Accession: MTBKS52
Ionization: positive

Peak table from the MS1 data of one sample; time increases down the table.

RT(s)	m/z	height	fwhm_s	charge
682	625.312	2.2e1	4	-
682	548.343	1.5e1	3	-
683	571.238	3.4e1	7	-
683	544.786	2.4e1	3	-
683	732.298	2.0e1	4	-
683	355.285	6.3e1	4	-
683	113.967	3.7e1	25	-
683	575.204	1.8e1	4	-
683	775.424	1.8e1	7	-
683	143.966	1.7e1	2	-
683	140.994	1.6e1	7	-
684	482.323	7.5e1	5	1
684	701.375	5.4e1	6	-
685	184.990	2.3e1	5	-
685	128.953	2.2e1	15	-
685	113.017	2.0e1	8	-
685	111.521	2.6e1	18	-
685	1026.512	1.8e1	4	-
686	100.508	2.8e1	3	-
686	702.358	1.7e1	3	-
687	111.523	1.8e1	5	-
688	467.121	3.1e1	5	-
688	1063.419	2.5e1	3	-
688	130.968	2.0e1	3	-
688	559.178	5.1e1	7	-
689	229.049	6.3e1	5	-
689	563.184	4.7e1	7	-
689	241.195	3.5e1	3	-
689	259.207	8.1e1	8	-
689	1033.489	3.2e1	3	-
689	392.183	3.2e1	5	-
689	1069.429	2.6e1	5	-
690	275.204	6.1e1	5	-
690	1066.435	3.2e1	4	-
690	490.269	3.0e1	4	-
690	471.247	6.6e1	7	-
690	561.182	6.1e1	7	-
690	993.505	2.9e1	3	-
690	302.972	2.1e1	4	-
691	529.244	6.3e1	7	-
691	1025.565	3.3e1	4	-
691	100.511	2.9e1	7	-
691	113.968	2.6e1	6	-
691	461.293	2.1e1	3	-
691	502.328	1.9e1	5	-
691	1026.601	7.5e1	4	-
691	1013.529	7.4e1	5	1
691	997.621	6.9e1	5	-
691	998.611	4.3e1	4	-
691	540.756	4.1e1	6	-
691	1048.567	2.9e1	3	-
691	130.971	1.7e1	4	-
692	412.203	5.9e1	6	-
692	1040.657	4.3e1	4	-
692	560.189	4.0e1	3	-
692	541.756	2.8e1	5	-
692	300.982	2.5e1	5	-
692	186.962	2.3e1	4	-
692	547.801	1.9e1	4	-
692	1039.668	6.4e1	5	-
692	543.316	3.2e1	4	-
693	287.626	4.4e1	4	2
693	288.627	3.7e1	6	-
693	548.296	3.3e1	3	-
693	527.236	3.3e1	3	-
693	288.632	3.7e1	3	-
693	287.132	2.2e1	4	-
694	523.343	7.1e1	5	-
694	619.255	4.4e1	5	-
695	635.204	5.6e1	7	-
695	545.788	5.3e1	3	-
695	546.793	3.4e1	2	-
696	405.268	4.4e1	6	-
696	637.202	3.3e1	6	-
696	617.241	2.9e1	5	-
696	540.288	2.4e1	5	-
696	574.238	1.8e1	4	-
696	601.258	1.7e1	3	-
696	553.273	5.8e1	5	-
696	571.239	5.5e1	7	1
696	596.313	2.6e1	5	-
696	263.235	2.5e1	7	-
696	406.266	2.0e1	4	-
696	387.253	1.8e1	5	-
696	184.986	1.8e1	4	-
696	562.267	1.7e1	2	-
697	515.317	8.6e1	7	-
697	800.435	7.0e1	4	-
697	801.425	5.0e1	4	2
697	633.197	4.5e1	5	-
697	311.030	4.2e1	6	-
697	1149.509	3.8e1	4	-
697	1082.528	3.7e1	5	-
697	610.247	2.7e1	4	-
697	1085.563	2.6e1	3	1
697	799.933	2.3e1	3	-
697	243.211	5.8e1	6	-
697	115.965	2.0e1	16	-
697	480.288	1.6e1	4	-
698	539.296	5.1e1	5	-
